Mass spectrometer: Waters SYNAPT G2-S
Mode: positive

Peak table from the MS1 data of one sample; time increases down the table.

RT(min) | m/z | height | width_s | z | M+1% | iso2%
3.26 | 315.132 | 4.7e2 | 35 | - | - | -
3.34 | 232.099 | 9.0e2 | 16 | - | - | -
3.34 | 293.170 | 8.5e2 | 28 | - | - | -
3.34 | 247.092 | 7.6e2 | 25 | - | - | -
3.34 | 443.123 | 7.4e2 | 28 | - | - | -
3.34 | 179.064 | 6.9e2 | 36 | - | - | -
3.34 | 221.151 | 5.6e2 | 53 | - | - | -
3.34 | 302.077 | 5.0e2 | 32 | - | - | -
3.40 | 269.134 | 1.8e3 | 25 | - | - | -
3.40 | 239.124 | 1.1e3 | 25 | - | - | -
3.40 | 123.116 | 7.7e2 | 64 | - | - | -
3.40 | 416.073 | 5.4e2 | 36 | - | - | -
3.40 | 136.048 | 4.2e2 | 32 | - | - | -
3.40 | 117.959 | 3.3e2 | 69 | - | - | -
3.45 | 253.179 | 1.4e3 | 20 | - | - | -
3.45 | 109.101 | 9.1e2 | 20 | - | - | -
3.45 | 125.095 | 8.5e2 | 28 | - | - | -
3.45 | 330.136 | 7.5e2 | 25 | - | - | -
3.45 | 288.124 | 6.5e2 | 28 | - | - | -
3.45 | 430.180 | 5.3e2 | 25 | - | - | -
3.45 | 427.226 | 5.1e2 | 32 | - | - | -
3.53 | 147.076 | 1.5e3 | 33 | - | - | -
3.53 | 219.099 | 5.8e2 | 28 | - | - | -
3.53 | 193.915 | 2.3e2 | 51 | - | - | -
3.59 | 261.108 | 8.4e2 | 33 | - | - | -
3.59 | 231.060 | 4.8e2 | 23 | - | - | -
3.67 | 137.095 | 1.4e3 | 16 | - | - | -
3.67 | 115.964 | 8.0e2 | 88 | - | - | -
3.67 | 181.121 | 6.1e2 | 31 | - | - | -
3.67 | 149.133 | 2.6e2 | 31 | - | - | -
3.67 | 383.105 | 2.6e2 | 25 | - | - | -
3.73 | 199.020 | 1.4e3 | 28 | - | - | -
3.73 | 401.139 | 1.3e3 | 16 | - | - | -
3.73 | 231.098 | 1.0e3 | 40 | - | - | -
3.73 | 221.115 | 8.5e2 | 16 | - | - | -
3.73 | 170.095 | 7.7e2 | 61 | - | - | -
3.73 | 274.141 | 4.9e2 | 20 | - | - | -
3.73 | 165.127 | 4.5e2 | 23 | - | - | -
3.73 | 152.986 | 3.9e2 | 28 | - | - | -
3.81 | 153.018 | 1.9e3 | 28 | - | - | -
3.81 | 223.094 | 1.8e3 | 15 | - | - | -
3.81 | 263.088 | 1.6e3 | 20 | - | - | -
3.81 | 121.100 | 1.6e3 | 32 | - | - | -
3.81 | 269.134 | 1.5e3 | 15 | - | - | -
3.81 | 211.130 | 1.4e3 | 15 | - | - | -
3.81 | 295.186 | 1.1e3 | 44 | - | - | -
3.81 | 191.939 | 8.5e2 | 25 | - | - | -
3.81 | 147.043 | 5.8e2 | 20 | - | - | -
3.81 | 277.140 | 4.6e2 | 48 | - | - | -
3.81 | 335.143 | 4.1e2 | 35 | - | - | -
3.81 | 110.008 | 2.3e2 | 69 | - | - | -
3.86 | 443.149 | 1.3e3 | 12 | - | - | -
3.86 | 423.122 | 1.2e3 | 33 | - | - | -
3.86 | 405.112 | 1.1e3 | 25 | - | - | -
3.86 | 365.117 | 7.4e2 | 41 | - | - | -
3.86 | 266.106 | 5.7e2 | 31 | - | - | -
3.92 | 354.224 | 1.7e3 | 33 | - | - | -
3.92 | 221.076 | 1.1e3 | 28 | - | - | -
3.92 | 192.947 | 4.1e2 | 84 | - | - | -
3.92 | 381.114 | 2.5e2 | 28 | - | - | -
3.92 | 131.962 | 2.3e2 | 44 | - | - | -
4.00 | 205.121 | 1.4e3 | 23 | - | - | -
4.00 | 199.180 | 1.2e3 | 16 | - | - | -
4.00 | 250.899 | 3.1e2 | 20 | - | - | -
4.06 | 399.159 | 9.9e2 | 49 | - | - | -
4.06 | 231.101 | 3.4e2 | 31 | - | - | -
4.14 | 182.057 | 1.8e3 | 16 | - | - | -
4.14 | 151.075 | 1.5e3 | 31 | - | - | -
4.14 | 435.122 | 1.4e3 | 32 | - | - | -
4.14 | 193.131 | 4.2e2 | 48 | - | - | -
4.14 | 136.048 | 4.0e2 | 44 | - | - | -
4.14 | 523.250 | 3.9e2 | 28 | - | - | -
4.19 | 473.196 | 1.2e3 | 16 | - | - | -
4.19 | 455.187 | 5.4e2 | 28 | - | - | -
4.19 | 279.157 | 4.1e2 | 41 | - | - | -
4.19 | 184.884 | 2.9e2 | 41 | - | - | -
4.27 | 215.126 | 1.9e3 | 16 | - | - | -
4.27 | 221.076 | 1.7e3 | 23 | - | - | -
4.27 | 185.115 | 1.7e3 | 25 | - | - | -
4.27 | 167.106 | 1.6e3 | 20 | - | - | -
4.27 | 245.893 | 4.4e2 | 88 | - | - | -
4.33 | 226.142 | 1.8e3 | 15 | - | - | -
4.33 | 180.101 | 1.8e3 | 20 | - | - | -
4.33 | 413.137 | 1.5e3 | 25 | - | - | -
4.33 | 237.108 | 8.4e2 | 25 | - | - | -
4.33 | 229.153 | 6.9e2 | 23 | - | - | -
4.39 | 213.126 | 1.8e3 | 25 | - | - | -
4.39 | 128.061 | 1.7e3 | 25 | - | - | -
4.39 | 157.100 | 1.7e3 | 25 | - | - | -
4.39 | 446.083 | 1.6e3 | 40 | - | - | -
4.39 | 109.101 | 1.6e3 | 15 | - | - | -
4.39 | 407.104 | 1.6e3 | 32 | - | - | -
4.39 | 161.095 | 1.5e3 | 32 | - | - | -
4.39 | 121.100 | 1.4e3 | 15 | - | - | -
4.39 | 175.109 | 1.3e3 | 20 | - | - | -
4.39 | 171.115 | 1.3e3 | 20 | - | - | -
4.39 | 217.121 | 1.3e3 | 28 | - | - | -
4.39 | 141.068 | 1.2e3 | 23 | - | - | -
4.39 | 189.126 | 1.2e3 | 28 | - | - | -
4.39 | 173.131 | 1.0e3 | 23 | - | - | -
